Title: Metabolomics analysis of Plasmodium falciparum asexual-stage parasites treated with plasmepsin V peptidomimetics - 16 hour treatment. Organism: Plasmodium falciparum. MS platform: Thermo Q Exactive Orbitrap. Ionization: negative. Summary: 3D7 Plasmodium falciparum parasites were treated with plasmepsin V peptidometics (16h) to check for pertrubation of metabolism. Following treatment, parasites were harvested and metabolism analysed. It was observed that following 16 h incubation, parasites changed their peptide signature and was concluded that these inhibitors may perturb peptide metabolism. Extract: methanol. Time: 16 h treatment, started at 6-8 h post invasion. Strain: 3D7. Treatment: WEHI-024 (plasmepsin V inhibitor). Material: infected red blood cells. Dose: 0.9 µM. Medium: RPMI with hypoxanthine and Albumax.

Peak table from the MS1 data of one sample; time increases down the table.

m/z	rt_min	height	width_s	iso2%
700.529	5.84	6.4e4	19	-
242.948	5.86	3.5e5	23	-
401.370	5.86	3.1e5	172	-
188.968	5.86	1.7e5	5	-
228.970	5.86	1.4e5	5	-
686.281	5.86	1.1e5	17	-
855.729	5.86	1.0e5	11	-
294.959	5.86	7.2e4	5	-
154.994	5.88	1.5e5	26	-
724.774	5.88	7.6e4	10	-
728.563	5.89	1.1e5	7	-
294.938	5.89	1.1e5	74	-
758.777	5.89	9.7e4	15	-
91.639	5.89	8.7e4	10	-
1003.671	5.89	7.7e4	11	-
845.230	5.89	7.7e4	10	-
172.134	5.89	6.8e4	18	-
122.977	5.91	1.3e5	25	-
122.975	5.91	8.7e4	7	-
652.817	5.92	8.2e4	7	-
966.015	5.92	7.2e4	4	-
144.046	5.92	7.2e4	7	-
610.824	5.94	1.3e5	13	-
284.268	5.94	1.0e5	10	-
188.962	5.94	9.9e4	11	-
390.379	5.94	7.6e4	15	-
206.918	5.94	7.5e4	11	-
122.980	5.94	6.5e4	7	-
707.772	5.96	1.5e5	37	-
334.918	5.96	8.6e4	16	-
294.849	5.96	6.6e4	8	-
1142.620	5.97	9.4e4	21	-
441.891	5.97	6.5e4	16	-
673.483	6.02	6.9e4	36	-
136.983	6.04	1.5e5	12	-
864.727	6.04	1.2e5	7	-
652.790	6.04	9.3e4	13	-
800.774	6.04	8.1e4	12	-
580.315	6.05	1.1e5	9	-
764.570	6.05	9.6e4	10	-
91.638	6.05	8.7e4	6	-
188.907	6.05	7.6e4	13	-
939.703	6.05	7.0e4	10	-
838.061	6.07	1.1e5	29	-
866.721	6.07	1.0e5	12	-
944.025	6.08	1.2e5	10	-
228.901	6.08	9.1e4	8	-
789.739	6.08	7.5e4	8	-
906.736	6.08	7.0e4	11	-
655.291	6.08	6.3e4	12	-
800.508	6.10	6.7e4	15	-
431.868	6.12	2.6e5	35	-
855.729	6.12	1.2e5	4	-
739.261	6.12	9.5e4	8	-
861.673	6.12	7.2e4	23	-
193.123	6.12	6.4e4	8	-
122.957	6.13	1.4e5	5	-
188.972	6.13	1.3e5	6	-
294.869	6.13	1.2e5	11	-
228.894	6.13	1.0e5	3	-
228.976	6.13	9.1e4	5	-
580.814	6.13	8.9e4	8	-
274.926	6.13	7.2e4	17	-
599.834	6.13	6.9e4	6	-
1089.637	6.13	6.7e4	13	-
931.192	6.13	6.7e4	12	-
663.807	6.15	1.7e5	8	-
377.983	6.15	7.7e4	6	-
958.664	6.16	8.5e4	14	-
312.011	6.16	6.7e4	10	-
180.973	6.18	6.6e4	14	-
601.806	6.20	2.2e5	91	-
724.774	6.20	9.2e4	14	-
822.752	6.20	8.0e4	18	-
836.545	6.20	7.3e4	10	-
835.532	6.20	7.3e4	4	-
972.685	6.20	7.0e4	9	-
767.417	6.21	1.6e5	16	-
895.367	6.21	9.4e4	7	-
746.755	6.21	8.8e4	6	-
630.834	6.21	7.2e4	19	-
158.991	6.23	2.0e5	101	-
705.798	6.23	1.5e5	6	-
122.958	6.23	1.5e5	13	-
100.979	6.23	1.0e5	8	-
256.236	6.23	9.5e4	18	-
228.890	6.23	7.7e4	10	-
294.877	6.23	5.5e4	11	-
228.908	6.24	1.8e5	32	-
613.299	6.24	1.1e5	16	-
739.763	6.24	8.0e4	8	-
1071.977	6.24	7.4e4	9	-
129.056	6.24	6.1e4	9	-
939.703	6.24	6.0e4	5	-
908.709	6.26	3.5e5	171	-
719.264	6.26	1.3e5	9	-
122.977	6.28	1.3e5	18	-
717.529	6.28	1.1e5	8	-
420.875	6.28	8.8e4	4	-
904.554	6.28	7.7e4	15	-
702.792	6.28	6.6e4	13	-
652.820	6.29	6.6e4	8	-
537.832	6.31	1.5e5	56	-
129.017	6.31	1.5e5	50	-
325.904	6.31	8.2e4	24	-
878.710	6.31	7.0e4	13	-
789.406	6.32	1.4e5	45	-
206.970	6.32	7.7e4	12	-
172.134	6.32	6.9e4	11	-
789.784	6.32	6.2e4	16	-
643.797	6.34	1.4e5	5	-
895.370	6.34	1.1e5	20	-
686.281	6.34	1.1e5	18	-
788.546	6.34	1.0e5	27	-
515.850	6.36	1.2e5	12	-
100.992	6.36	7.3e4	9	-
119.050	6.36	6.5e4	35	-
696.777	6.37	2.6e5	35	-
1098.657	6.37	1.8e5	91	-
889.702	6.37	7.3e4	12	-
228.976	6.39	1.4e5	18	-
122.983	6.39	1.2e5	11	-
100.999	6.39	8.8e4	9	-
206.987	6.39	6.3e4	14	-
198.984	6.41	1.5e5	75	-
984.177	6.41	7.3e4	4	-
844.727	6.42	3.3e5	113	-
683.441	6.42	2.4e5	43	-
85.027	6.42	1.4e5	81	-
188.968	6.42	1.3e5	6	-
228.970	6.42	1.1e5	7	-
228.901	6.42	1.0e5	20	-
228.913	6.42	8.5e4	15	-
100.996	6.42	7.9e4	7	-
887.694	6.42	6.5e4	10	-
188.973	6.44	1.8e5	15	-
188.911	6.44	1.7e5	26	-
228.894	6.44	1.3e5	14	-
122.952	6.44	1.1e5	17	-
686.781	6.44	8.3e4	8	-
380.890	6.44	6.6e4	8	-
877.707	6.45	2.7e5	128	-
897.711	6.45	2.6e5	56	-
294.869	6.45	9.2e4	6	-
453.850	6.47	3.1e5	120	-
886.728	6.47	1.0e5	15	-
100.979	6.47	8.9e4	11	-
100.976	6.47	8.6e4	5	-
122.985	6.47	8.5e4	16	-
124.002	6.47	5.9e4	11	-
928.722	6.47	5.7e4	11	-
732.094	6.49	1.9e5	21	-
749.765	6.49	1.4e5	9	-
822.755	6.49	8.7e4	12	-
122.949	6.49	7.6e4	10	-
655.290	6.49	6.0e4	16	-
526.832	6.50	2.7e5	60	-
860.049	6.50	1.2e5	63	-
495.842	6.50	1.2e5	9	-
206.047	6.50	9.3e4	11	-
758.768	6.50	8.5e4	15	-
334.855	6.50	5.5e4	8	-
754.085	6.52	1.8e5	50	-
780.761	6.52	1.4e5	33	-
772.247	6.52	1.3e5	21	-
898.211	6.52	7.4e4	10	-
895.653	6.52	6.9e4	9	-
633.797	6.52	5.8e4	17	-
674.798	6.53	1.6e5	23	-
122.976	6.53	9.2e4	9	-
1116.639	6.53	7.8e4	11	-
580.319	6.53	7.7e4	11	-
661.450	6.53	6.9e4	10	-
560.317	6.55	1.2e5	11	-
746.756	6.55	9.4e4	6	-
878.214	6.55	6.2e4	17	-
736.799	6.57	1.4e5	21	-
420.877	6.57	7.7e4	14	-
294.968	6.57	5.3e4	8	-
643.798	6.58	1.4e5	6	-
683.819	6.58	7.8e4	7	-
754.419	6.58	7.3e4	7	-
100.992	6.58	7.3e4	8	-
826.731	6.60	1.0e5	17	-
1142.617	6.60	9.9e4	17	-
739.765	6.60	8.9e4	5	-
932.695	6.60	5.5e4	27	-
188.962	6.61	1.3e5	16	-
122.977	6.61	1.1e5	9	-
122.957	6.61	9.1e4	6	-
100.974	6.61	7.5e4	16	-
599.834	6.61	7.3e4	15	-
717.447	6.61	5.8e4	14	-
983.675	6.63	1.9e5	24	-
185.112	6.63	6.0e4	13	-
122.958	6.65	9.2e4	12	-
504.860	6.65	6.2e4	20	-
284.268	6.66	9.2e4	30	-
206.970	6.66	7.5e4	12	-
813.737	6.68	9.5e4	17	-
630.834	6.68	5.6e4	9	-
767.751	6.70	1.0e5	3	-
91.639	6.70	9.5e4	62	-
255.088	6.70	8.1e4	14	-
702.793	6.70	6.5e4	12	-
654.789	6.71	3.2e5	135	-
740.523	6.71	5.9e4	24	-
950.692	6.73	1.7e5	6	-
972.683	6.73	7.9e4	7	-
906.739	6.73	6.8e4	10	-
580.815	6.73	6.6e4	16	-
249.079	6.74	1.1e5	18	-
833.745	6.74	9.9e4	32	-
730.786	6.74	6.8e4	8	-
825.730	6.76	2.1e5	168	-
228.908	6.76	1.3e5	14	-
959.671	6.76	9.2e4	9	-
792.246	6.76	8.4e4	6	-
100.998	6.76	6.9e4	7	-
1089.637	6.76	6.8e4	20	-
848.669	6.76	6.6e4	20	-
970.690	6.78	1.5e5	66	-
738.113	6.78	9.7e4	18	-
747.790	6.78	9.1e4	7	-
895.370	6.78	9.0e4	7	-
842.765	6.78	6.2e4	9	-
928.721	6.78	6.1e4	6	-
648.120	6.79	1.2e5	7	-
764.568	6.79	9.1e4	23	-
641.825	6.79	6.6e4	12	-
845.645	6.79	5.9e4	9	-
686.280	6.81	1.3e5	5	-
769.773	6.81	7.8e4	11	-
898.210	6.83	6.1e4	7	-
241.921	6.83	5.6e4	6	-
184.002	6.83	5.4e4	9	-
390.379	6.86	5.4e4	18	-
526.832	6.87	2.4e5	45	-
1003.670	6.87	1.1e5	33	-
786.532	6.87	5.4e4	12	-
241.574	6.89	1.2e5	14	-
727.780	6.89	9.7e4	5	-
716.790	6.91	1.7e5	4	-
188.967	6.92	1.2e5	9	-
957.657	6.92	1.1e5	37	-
864.725	6.92	9.9e4	10	-
855.726	6.92	9.6e4	11	-
661.451	6.92	8.5e4	10	-
228.901	6.92	8.1e4	35	-
673.484	6.92	8.0e4	24	-
451.329	6.92	7.4e4	11	-
228.969	6.92	7.1e4	10	-
754.420	6.94	5.9e4	7	-
633.298	6.96	9.5e4	11	-
226.165	6.97	1.1e5	6	-
101.061	6.97	8.3e4	6	-
1089.638	6.97	7.7e4	6	-
878.212	6.97	7.0e4	8	-
887.690	6.97	6.2e4	8	-
683.774	6.97	5.6e4	9	-
931.695	6.99	1.1e5	65	-
1015.675	6.99	6.4e4	8	-
903.718	6.99	5.9e4	5	-
802.742	7.00	2.6e5	132	-
548.827	7.02	7.8e4	6	-
979.345	7.02	5.7e4	16	-
717.450	7.02	5.7e4	8	-
666.281	7.04	1.2e5	19	-
758.776	7.04	1.1e5	26	-
557.842	7.04	8.2e4	21	-
150.998	7.04	8.0e4	4	-
537.832	7.05	1.5e5	38	-
228.975	7.05	8.4e4	5	-
122.958	7.05	8.1e4	14	-
100.979	7.05	6.9e4	23	-
702.794	7.05	6.6e4	13	-
122.983	7.07	8.0e4	10	-
871.656	7.07	6.9e4	9	-
100.997	7.07	6.4e4	7	-
108.996	7.07	6.3e4	10	-
626.130	7.07	5.8e4	8	-
760.755	7.08	1.9e5	21	-
188.911	7.08	1.2e5	16	-
228.908	7.08	1.2e5	15	-
873.382	7.08	8.8e4	14	-
845.229	7.08	8.6e4	17	-
495.842	7.10	1.2e5	16	-
739.263	7.10	1.2e5	21	-
825.228	7.10	7.6e4	3	-
800.772	7.12	6.9e4	13	-
789.786	7.12	6.3e4	37	-
451.878	7.12	5.7e4	9	-
325.904	7.13	7.0e4	11	-
560.818	7.13	6.5e4	9	-
944.023	7.15	1.0e5	14	-
100.973	7.15	6.4e4	11	-
613.300	7.17	1.1e5	21	-
931.194	7.17	9.8e4	5	-
122.977	7.17	8.6e4	13	-
1142.616	7.17	8.5e4	10	-
100.993	7.17	7.6e4	6	-
746.757	7.17	6.8e4	12	-
906.739	7.17	5.9e4	7	-
836.545	7.17	5.2e4	10	-
621.816	7.18	1.9e5	28	-
833.745	7.18	1.2e5	21	-
719.265	7.18	9.4e4	24	-
769.773	7.18	7.7e4	13	-
878.710	7.18	7.6e4	7	-
212.075	7.18	7.6e4	9	-
739.762	7.18	6.6e4	8	-
705.799	7.20	1.3e5	9	-
866.721	7.20	1.2e5	27	-
504.859	7.20	7.8e4	12	-
221.155	7.22	1.2e5	26	-
256.236	7.22	1.1e5	36	-
855.729	7.22	1.0e5	10	-
641.826	7.22	9.8e4	6	-
694.808	7.22	9.6e4	31	-
811.763	7.22	8.3e4	13	-
188.971	7.22	8.2e4	8	-
220.147	7.22	7.8e4	31	-
1037.655	7.22	7.5e4	7	-
228.974	7.22	6.3e4	7	-
748.531	7.22	6.0e4	11	-
776.562	7.22	5.9e4	18	-
732.430	7.22	5.7e4	23	-
961.690	7.22	5.5e4	20	-
610.825	7.23	1.5e5	11	-
822.754	7.23	8.4e4	19	-
122.958	7.25	9.3e4	12	-
1116.639	7.25	6.3e4	41	-
515.850	7.26	1.2e5	32	-
792.245	7.26	6.0e4	13	-
580.316	7.28	1.0e5	14	-
683.821	7.28	8.2e4	8	-
724.772	7.28	5.8e4	7	-
820.780	7.28	5.7e4	8	-
284.268	7.30	1.2e5	14	-
838.061	7.30	1.0e5	6	-
959.672	7.30	9.0e4	19	-
738.114	7.30	7.2e4	9	-
895.369	7.30	7.1e4	7	-
130.087	7.30	5.8e4	7	-
368.384	7.31	2.9e5	175	-
864.727	7.31	9.2e4	12	-
182.989	7.31	6.7e4	24	-
122.977	7.31	6.5e4	6	-
701.516	7.31	5.6e4	9	-
643.798	7.33	1.7e5	43	-
297.153	7.33	1.3e5	22	-
400.814	7.33	6.3e4	10	-
663.807	7.35	1.3e5	25	-
129.092	7.35	1.0e5	27	-
736.800	7.35	8.8e4	7	-
227.202	7.35	8.0e4	20	-
124.002	7.35	6.0e4	10	-
178.096	7.35	5.7e4	17	-
906.735	7.35	5.7e4	9	-
122.983	7.35	5.6e4	11	-
199.170	7.36	1.3e5	30	-
188.906	7.36	8.0e4	12	-
228.888	7.36	6.6e4	5	-
340.204	7.36	5.5e4	12	-
758.770	7.38	8.5e4	16	-
887.692	7.38	6.0e4	13	-
269.103	7.38	5.3e4	5	-
199.007	7.39	1.2e5	21	-
188.968	7.39	7.8e4	12	-
812.542	7.39	5.8e4	21	-
871.658	7.39	5.6e4	15	-
100.972	7.39	5.4e4	10	-
164.900	7.41	1.4e5	11	-
931.697	7.41	1.3e5	14	-
764.569	7.41	1.2e5	19	-
751.549	7.41	7.7e4	5	-
228.969	7.41	6.4e4	10	-
791.595	7.41	6.1e4	23	-
381.203	7.43	2.0e5	26	-
641.826	7.43	6.0e4	14	-
135.971	7.43	5.4e4	13	-
238.109	7.44	1.1e5	17	-
309.172	7.44	9.2e4	18	-
235.170	7.44	9.1e4	33	-
150.998	7.44	6.9e4	11	-
265.147	7.44	5.9e4	15	-
162.903	7.46	2.0e5	12	-
211.134	7.46	5.9e4	15	-
889.702	7.46	5.5e4	14	-
901.706	7.46	5.4e4	25	-
325.184	7.48	3.5e5	35	-
277.144	7.48	1.5e5	27	-
495.841	7.48	1.0e5	8	-
225.114	7.48	7.7e4	15	-
382.206	7.48	5.5e4	20	-
137.024	7.49	1.0e5	21	-
822.584	7.49	8.5e4	7	-
136.999	7.51	3.4e5	58	-
178.051	7.51	2.1e5	21	-
122.000	7.51	1.8e5	32	-
